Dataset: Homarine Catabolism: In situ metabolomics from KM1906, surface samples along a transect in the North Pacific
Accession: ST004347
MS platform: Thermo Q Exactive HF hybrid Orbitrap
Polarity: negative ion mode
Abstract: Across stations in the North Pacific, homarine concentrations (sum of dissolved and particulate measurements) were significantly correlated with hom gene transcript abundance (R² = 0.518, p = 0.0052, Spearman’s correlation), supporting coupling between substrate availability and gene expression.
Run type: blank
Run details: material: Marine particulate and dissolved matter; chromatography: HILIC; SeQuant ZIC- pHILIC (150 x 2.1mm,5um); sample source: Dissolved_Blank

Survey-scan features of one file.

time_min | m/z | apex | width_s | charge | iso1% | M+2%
18.41 | 120.056 | 3.3e5 | 8 | - | - | -
18.41 | 131.035 | 3.3e5 | 6 | - | - | -
18.41 | 105.045 | 3.3e5 | 6 | - | - | -
18.41 | 175.062 | 2.8e5 | 5 | - | - | -
18.41 | 130.040 | 2.8e5 | 5 | - | - | -
18.41 | 150.066 | 2.8e5 | 6 | - | - | -
18.41 | 133.051 | 2.7e5 | 6 | - | - | -
18.41 | 107.024 | 2.6e5 | 5 | - | - | -
18.41 | 110.035 | 2.4e5 | 6 | - | - | -
18.41 | 118.040 | 2.2e5 | 16 | - | - | -
18.41 | 97.040 | 2.0e5 | 5 | - | - | -
18.41 | 65.997 | 2.0e5 | 6 | - | - | -
18.41 | 121.040 | 1.7e5 | 7 | - | - | -
18.41 | 187.062 | 1.7e5 | 7 | - | - | -
18.41 | 108.019 | 1.6e5 | 5 | - | - | -
18.41 | 96.008 | 9.9e4 | 5 | - | - | -
18.41 | 173.083 | 9.1e4 | 23 | - | - | -
18.41 | 150.030 | 7.3e4 | 17 | - | - | -
18.41 | 110.024 | 4.3e4 | 7 | - | - | -
18.41 | 165.041 | 4.3e4 | 8 | - | - | -
18.43 | 95.024 | 2.9e5 | 5 | - | - | -
18.43 | 159.067 | 2.6e5 | 7 | - | - | -
18.43 | 66.009 | 2.6e5 | 5 | - | - | -
18.43 | 82.040 | 2.6e5 | 6 | - | - | -
18.43 | 86.024 | 2.3e5 | 37 | - | - | -
18.43 | 93.008 | 2.1e5 | 8 | - | - | -
18.43 | 111.019 | 1.8e5 | 6 | - | - | -
18.43 | 189.078 | 1.7e5 | 7 | - | - | -
18.43 | 125.035 | 1.7e5 | 7 | - | - | -
18.43 | 67.029 | 1.5e5 | 8 | - | - | -
18.43 | 173.046 | 1.2e5 | 6 | - | - | -
18.43 | 161.046 | 1.2e5 | 16 | - | - | -
18.43 | 146.035 | 1.2e5 | 17 | - | - | -
18.43 | 161.082 | 1.1e5 | 11 | - | - | -
18.43 | 178.061 | 1.0e5 | 12 | - | - | -
18.43 | 69.008 | 1.0e5 | 17 | - | - | -
18.43 | 138.030 | 9.7e4 | 5 | - | - | -
18.43 | 100.039 | 8.9e4 | 15 | - | - | -
18.43 | 121.043 | 7.1e4 | 7 | - | - | -
18.43 | 151.050 | 6.7e4 | 9 | - | - | -
18.43 | 184.062 | 5.4e4 | 6 | - | - | -
18.44 | 61.009 | 9.1e4 | 13 | - | - | -
18.44 | 337.898 | 6.8e4 | 21 | - | - | -
18.46 | 280.903 | 8.1e4 | 21 | - | - | -
18.46 | 313.931 | 7.3e4 | 26 | - | - | -
18.49 | 335.902 | 8.6e4 | 42 | - | - | -
18.49 | 227.038 | 8.4e4 | 9 | - | - | -
18.52 | 398.873 | 1.1e5 | 79 | - | - | -
18.52 | 107.049 | 5.0e4 | 6 | - | - | -
18.54 | 102.055 | 7.9e4 | 37 | - | - | -
18.55 | 107.024 | 2.3e5 | 6 | - | - | -
18.55 | 107.037 | 6.6e4 | 12 | - | - | -
18.55 | 72.992 | 6.0e4 | 8 | - | - | -
18.55 | 87.019 | 5.7e4 | 8 | - | - | -
18.55 | 120.019 | 5.4e4 | 8 | - | - | -
18.55 | 76.003 | 5.0e4 | 20 | - | - | -
18.58 | 212.240 | 1.4e5 | 16 | - | - | -
18.58 | 184.937 | 6.8e4 | 16 | - | - | -
18.58 | 165.040 | 5.6e4 | 5 | - | - | -
18.60 | 96.976 | 3.2e5 | 141 | - | - | -
18.60 | 138.030 | 6.5e4 | 9 | - | - | -
18.60 | 99.044 | 6.2e4 | 10 | - | - | -
18.60 | 109.941 | 5.7e4 | 19 | - | - | -
18.60 | 104.024 | 5.6e4 | 9 | - | - | -
18.60 | 183.102 | 5.4e4 | 7 | - | - | -
18.60 | 88.003 | 4.9e4 | 6 | - | - | -
18.62 | 436.858 | 7.1e4 | 36 | - | - | -
18.62 | 380.863 | 6.9e4 | 24 | - | - | -
18.62 | 93.017 | 4.3e4 | 9 | - | - | -
18.63 | 61.969 | 8.1e4 | 23 | - | - | -
18.63 | 414.876 | 7.2e4 | 47 | - | - | -
18.63 | 216.921 | 5.8e4 | 7 | - | - | -
18.63 | 62.970 | 5.7e4 | 8 | - | - | -
18.65 | 67.029 | 1.4e5 | 9 | - | - | -
18.65 | 140.046 | 1.4e5 | 12 | - | - | -
18.65 | 76.987 | 8.2e4 | 8 | - | - | -
18.65 | 135.055 | 8.2e4 | 11 | - | - | -
18.65 | 123.019 | 7.9e4 | 8 | - | - | -
18.65 | 78.966 | 7.1e4 | 23 | - | - | -
18.65 | 228.089 | 7.1e4 | 8 | - | - | -
18.65 | 328.879 | 6.7e4 | 12 | - | - | -
18.65 | 112.039 | 5.8e4 | 7 | - | - | -
18.65 | 200.094 | 5.7e4 | 8 | - | - | -
18.65 | 108.039 | 5.1e4 | 9 | - | - | -
18.65 | 164.082 | 4.8e4 | 9 | - | - | -
18.66 | 125.035 | 1.8e5 | 6 | - | - | -
18.66 | 189.078 | 1.7e5 | 10 | - | - | -
18.66 | 146.071 | 1.4e5 | 10 | - | - | -
18.66 | 134.071 | 1.1e5 | 8 | - | - | -
18.66 | 201.078 | 9.1e4 | 6 | - | - | -
18.66 | 161.082 | 8.3e4 | 8 | - | - | -
18.66 | 179.057 | 8.1e4 | 8 | - | - | -
18.66 | 127.050 | 7.4e4 | 7 | - | - | -
18.66 | 256.236 | 6.8e4 | 15 | - | - | -
18.66 | 135.067 | 6.0e4 | 8 | - | - | -
18.66 | 139.050 | 6.0e4 | 8 | - | - | -
18.68 | 297.918 | 6.3e4 | 9 | - | - | -
18.68 | 360.889 | 5.7e4 | 7 | - | - | -
18.69 | 115.003 | 6.9e4 | 12 | - | - | -
18.69 | 61.036 | 6.1e4 | 10 | - | - | -
18.69 | 280.904 | 5.3e4 | 7 | - | - | -
18.71 | 150.937 | 6.4e4 | 11 | - | - | -
18.72 | 300.904 | 8.1e4 | 30 | - | - | -
18.72 | 237.124 | 4.9e4 | 7 | - | - | -
18.74 | 157.011 | 1.0e5 | 45 | - | - | -
18.74 | 180.958 | 7.5e4 | 34 | - | - | -
18.74 | 283.629 | 6.8e4 | 35 | - | - | -
18.74 | 234.921 | 4.6e4 | 10 | - | - | -
18.76 | 61.001 | 3.2e5 | 11 | - | - | -
18.76 | 212.134 | 1.1e5 | 11 | - | - | -
18.76 | 235.122 | 5.1e4 | 8 | - | - | -
18.76 | 174.947 | 4.8e4 | 8 | - | - | -
18.77 | 117.018 | 5.0e4 | 20 | - | - | -
18.80 | 143.070 | 6.9e4 | 18 | - | - | -
18.80 | 93.017 | 4.8e4 | 6 | - | - | -
18.82 | 179.057 | 8.9e4 | 25 | - | - | -
18.82 | 191.093 | 5.8e4 | 8 | - | - | -
18.82 | 87.019 | 5.1e4 | 10 | - | - | -
18.85 | 169.086 | 5.9e4 | 21 | - | - | -
18.87 | 212.235 | 2.9e5 | 10 | - | - | -
18.87 | 212.132 | 1.8e5 | 30 | - | - | -
18.87 | 76.987 | 1.3e5 | 21 | - | - | -
18.87 | 93.020 | 1.2e5 | 5 | - | - | -
18.87 | 134.071 | 1.0e5 | 7 | - | - | -
18.87 | 164.082 | 8.4e4 | 11 | - | - | -
18.87 | 200.094 | 7.0e4 | 6 | - | - | -
18.87 | 200.986 | 6.7e4 | 9 | - | - | -
18.88 | 97.040 | 2.9e5 | 5 | - | - | -
18.88 | 69.008 | 2.1e5 | 7 | - | - | -
18.88 | 227.037 | 1.4e5 | 6 | - | - | -
18.88 | 112.998 | 1.1e5 | 11 | - | - | -
18.88 | 203.093 | 7.8e4 | 6 | - | - | -
18.88 | 135.030 | 7.0e4 | 6 | - | - | -
18.88 | 63.961 | 6.8e4 | 52 | - | - | -
18.88 | 458.840 | 6.8e4 | 30 | - | - | -
18.88 | 178.061 | 6.5e4 | 6 | - | - | -
18.88 | 77.968 | 6.3e4 | 36 | - | - | -
18.90 | 183.102 | 6.6e4 | 6 | - | - | -
18.90 | 146.024 | 6.0e4 | 16 | - | - | -
18.91 | 96.976 | 3.3e5 | 25 | - | - | -
18.91 | 160.051 | 1.4e5 | 51 | - | - | -
18.91 | 120.019 | 1.0e5 | 36 | - | - | -
18.91 | 157.011 | 1.0e5 | 34 | - | - | -
18.91 | 185.083 | 7.1e4 | 16 | - | - | -
18.93 | 334.896 | 8.4e4 | 15 | - | - | -
18.93 | 107.037 | 6.8e4 | 14 | - | - | -
18.97 | 111.055 | 3.2e5 | 17 | - | - | -
18.97 | 147.067 | 2.9e5 | 24 | - | - | -
18.97 | 121.040 | 2.8e5 | 20 | - | - | -
18.97 | 138.066 | 2.7e5 | 14 | - | - | -
18.97 | 161.046 | 2.3e5 | 5 | - | - | -
18.97 | 67.029 | 2.2e5 | 14 | - | - | -
18.97 | 116.024 | 2.1e5 | 10 | - | - | -
18.97 | 119.024 | 2.0e5 | 29 | - | - | -
18.97 | 160.062 | 1.7e5 | 9 | - | - | -
18.97 | 172.062 | 1.7e5 | 20 | - | - | -
18.97 | 114.019 | 1.6e5 | 32 | - | - | -
18.97 | 150.030 | 1.5e5 | 34 | - | - | -
18.97 | 94.004 | 1.4e5 | 28 | - | - | -
18.97 | 138.030 | 1.4e5 | 21 | - | - | -
18.97 | 108.056 | 1.3e5 | 16 | - | - | -
18.97 | 158.046 | 1.2e5 | 16 | - | - | -
18.97 | 174.078 | 9.5e4 | 8 | - | - | -
18.97 | 228.089 | 8.8e4 | 17 | - | - | -
18.97 | 165.077 | 8.7e4 | 32 | - | - | -
18.97 | 135.019 | 6.8e4 | 7 | - | - | -
18.97 | 168.041 | 6.8e4 | 11 | - | - | -
18.97 | 216.921 | 6.2e4 | 7 | - | - | -
18.99 | 173.046 | 1.4e5 | 29 | - | - | -
18.99 | 198.078 | 1.4e5 | 37 | - | - | -
18.99 | 216.089 | 1.1e5 | 61 | - | - | -
18.99 | 158.035 | 8.6e4 | 9 | - | - | -
18.99 | 233.924 | 8.0e4 | 45 | - | - | -
18.99 | 88.003 | 7.6e4 | 10 | - | - | -
18.99 | 113.060 | 6.3e4 | 7 | - | - | -
19.00 | 139.050 | 1.4e5 | 21 | - | - | -
19.00 | 89.013 | 1.0e5 | 29 | - | - | -
19.00 | 227.039 | 9.7e4 | 10 | - | - | -
19.00 | 184.062 | 8.2e4 | 32 | - | - | -
19.00 | 191.093 | 8.0e4 | 12 | - | - | -
19.00 | 313.931 | 7.0e4 | 12 | - | - | -
19.00 | 102.055 | 6.1e4 | 10 | - | - | -
19.00 | 200.094 | 6.0e4 | 10 | - | - | -
19.04 | 164.046 | 1.6e5 | 23 | - | - | -
19.04 | 129.030 | 8.2e4 | 39 | - | - | -
19.04 | 191.057 | 8.1e4 | 23 | - | - | -
19.05 | 130.040 | 3.4e5 | 24 | - | - | -
19.05 | 175.062 | 2.8e5 | 23 | - | - | -
19.05 | 65.997 | 2.8e5 | 9 | - | - | -
19.05 | 149.046 | 2.3e5 | 24 | - | - | -
19.05 | 99.019 | 2.2e5 | 10 | - | - | -
19.05 | 93.008 | 2.0e5 | 23 | - | - | -
19.05 | 137.035 | 2.0e5 | 28 | - | - | -
19.05 | 96.008 | 1.4e5 | 9 | - | - | -
19.05 | 127.050 | 1.4e5 | 23 | - | - | -
19.05 | 146.097 | 1.1e5 | 18 | - | - | -
19.05 | 133.059 | 1.0e5 | 25 | - | - | -
19.05 | 98.035 | 9.0e4 | 10 | - | - | -
19.05 | 152.035 | 7.0e4 | 17 | - | - | -
19.07 | 151.050 | 6.4e4 | 10 | - | - | -
